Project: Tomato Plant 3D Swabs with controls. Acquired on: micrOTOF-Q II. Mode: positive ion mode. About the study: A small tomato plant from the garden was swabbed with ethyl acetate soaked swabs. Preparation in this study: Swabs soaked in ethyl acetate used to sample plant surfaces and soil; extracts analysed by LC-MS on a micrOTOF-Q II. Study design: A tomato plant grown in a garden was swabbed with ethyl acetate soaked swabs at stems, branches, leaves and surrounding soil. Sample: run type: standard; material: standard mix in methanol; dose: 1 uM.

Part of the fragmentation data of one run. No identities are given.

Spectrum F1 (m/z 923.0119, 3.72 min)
strong (>30%): 565.962 677.975 789.990 923.015
medium (5-30%): 250.910 319.931 321.930 341.939 431.944 433.943 451.952 453.951 454.940 545.952 563.962 657.969 678.967 790.988

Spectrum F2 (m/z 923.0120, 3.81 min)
strong (>30%): 565.967 677.976 789.988 923.009
medium (5-30%): 319.932 321.927 339.940 341.941 431.943 433.942 451.954 453.958 543.958 545.959 657.969 675.965 678.979 790.994

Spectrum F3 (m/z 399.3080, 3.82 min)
strong (>30%): 399.307
medium (5-30%): 396.457 397.236 397.460
weak (<5%): 150.122 285.107 374.926

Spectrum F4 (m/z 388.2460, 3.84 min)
strong (>30%): 388.247
medium (5-30%): 176.108 194.117 276.122 328.224
weak (<5%): 121.100 134.095 148.116 149.099 166.122 167.111 212.130 216.101 217.106 277.127 303.832 329.224 386.291

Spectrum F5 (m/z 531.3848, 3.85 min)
strong (>30%): 531.383
weak (<5%): 418.193 438.149 528.382 529.329

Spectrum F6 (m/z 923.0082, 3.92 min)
strong (>30%): 565.959 677.975 789.988 923.011
medium (5-30%): 250.910 319.932 321.932 341.934 413.928 431.945 433.938 451.945 453.950 454.944 545.959 657.969 678.968 790.993

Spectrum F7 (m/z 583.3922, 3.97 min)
strong (>30%): 583.392
weak (<5%): 186.126 368.345 544.397 579.323 580.343 580.874 581.339

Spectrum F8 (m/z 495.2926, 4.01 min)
strong (>30%): 493.275 495.291
medium (5-30%): 161.061 167.078 183.066 185.081 225.077 281.140 292.898 323.151 377.196 379.209 381.154 433.251 434.273 435.264 436.266 444.065

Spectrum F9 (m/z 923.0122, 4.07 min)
strong (>30%): 321.929 565.962 677.972 789.986 923.010
medium (5-30%): 299.926 319.935 433.937 451.951 453.943 543.958 545.953 563.965 566.956 657.956 678.965 769.988 790.990

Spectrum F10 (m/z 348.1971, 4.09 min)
strong (>30%): 219.177 317.147 335.155
medium (5-30%): 203.142 220.177 297.109 302.778 318.150 319.160 321.139 336.159 339.136 348.195
weak (<5%): 211.045 279.098 291.160 325.173 337.167

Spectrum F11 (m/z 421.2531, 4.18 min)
strong (>30%): 421.257
medium (5-30%): 153.056 309.132 361.233
weak (<5%): 154.049 157.874 171.066 171.147 172.071 227.127 249.107 304.172 305.173 310.134 362.232 365.197 403.225 419.304

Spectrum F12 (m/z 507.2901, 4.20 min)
strong (>30%): 197.079 504.325 507.296
medium (5-30%): 151.073 179.072 392.205 393.211 395.169 444.307 447.273 448.272 505.335
weak (<5%): 161.053 198.085 239.091 253.138 332.188 449.279

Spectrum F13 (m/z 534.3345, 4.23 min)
strong (>30%): 423.197 534.338
medium (5-30%): 292.082 310.094 335.998 363.183 398.927 421.256 422.211 424.204 450.809 473.293 531.384

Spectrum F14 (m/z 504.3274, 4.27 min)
strong (>30%): 502.311 504.326
medium (5-30%): 254.142 332.184 390.188 392.203 444.306 445.311 501.367
weak (<5%): 197.086 236.131 249.116 330.165 388.247 391.196 393.207 442.285 447.258

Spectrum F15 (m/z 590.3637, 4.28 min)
strong (>30%): 530.342 590.364
medium (5-30%): 223.097 232.136 242.113 260.127 262.141 278.146 280.160 335.223 336.221 416.203 418.216 470.323 474.282 478.228 531.344 588.346

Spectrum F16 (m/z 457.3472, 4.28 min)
strong (>30%): 457.345
weak (<5%): 455.301

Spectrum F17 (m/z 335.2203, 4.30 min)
strong (>30%): 335.220
medium (5-30%): 168.032 169.029 223.095 224.099

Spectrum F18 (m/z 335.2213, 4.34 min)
strong (>30%): 335.217
medium (5-30%): 168.028 223.096 224.101 331.235
weak (<5%): 225.097

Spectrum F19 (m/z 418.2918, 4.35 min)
strong (>30%): 418.292
medium (5-30%): 306.167 416.275
weak (<5%): 304.151 335.227 362.225

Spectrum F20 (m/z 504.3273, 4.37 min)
strong (>30%): 504.327
medium (5-30%): 190.122 252.119 332.178 388.245 390.186 392.210 442.288 444.308 490.743 502.301
weak (<5%): 208.126 303.170 305.169 389.238 424.185 449.266 501.349

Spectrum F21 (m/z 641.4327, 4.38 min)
strong (>30%): 641.433
weak (<5%): 171.132 563.375 571.305 580.383 590.567 626.303 636.458 638.419 638.927 639.387

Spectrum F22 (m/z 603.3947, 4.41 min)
strong (>30%): 246.151 274.142 292.153 370.191 430.213 542.336 543.357
medium (5-30%): 150.122 256.123 347.130 366.228 409.261 433.199 482.317 490.236 521.396 544.358 601.400

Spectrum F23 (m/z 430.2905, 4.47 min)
strong (>30%): 430.292
medium (5-30%): 318.167 319.169
weak (<5%): 262.103 320.181 374.227 427.328 428.327

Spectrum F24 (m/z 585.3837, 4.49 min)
strong (>30%): 421.257 585.386
medium (5-30%): 191.131 271.179 317.185 335.203 361.231 422.251 457.305 502.792 516.327 517.328 583.396 583.879
weak (<5%): 362.257 388.230 456.305 473.254

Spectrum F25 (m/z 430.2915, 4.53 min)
strong (>30%): 430.292
medium (5-30%): 318.169
weak (<5%): 295.189 319.175 320.184 374.218 427.347 428.336

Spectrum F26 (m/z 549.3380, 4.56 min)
strong (>30%): 489.316 549.339
medium (5-30%): 276.158 304.154 305.153 332.216 377.194 378.220 379.227 437.222 438.231 445.320 490.316 546.372 547.394
weak (<5%): 265.068 331.220 434.265

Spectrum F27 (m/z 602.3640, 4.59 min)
strong (>30%): 325.213 521.398 543.376 544.377
medium (5-30%): 234.112 246.133 274.145 292.151 307.197 335.199 387.267 389.201 409.264 410.271 431.254 542.346 600.388 602.358

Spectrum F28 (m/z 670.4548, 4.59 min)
strong (>30%): 670.457
weak (<5%): 311.293 343.201 389.247 435.285 543.399 563.372 628.027 638.470 661.366 664.025 667.451

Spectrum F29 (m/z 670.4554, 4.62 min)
strong (>30%): 670.455
weak (<5%): 317.215 343.206 389.251 439.278 505.328 603.395 607.400 666.897 667.421

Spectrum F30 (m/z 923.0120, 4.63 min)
strong (>30%): 565.959 677.978 789.988 923.010
medium (5-30%): 250.912 321.931 339.933 341.936 431.961 433.940 453.946 523.946 543.944 545.956 563.950 655.982 678.968 790.994
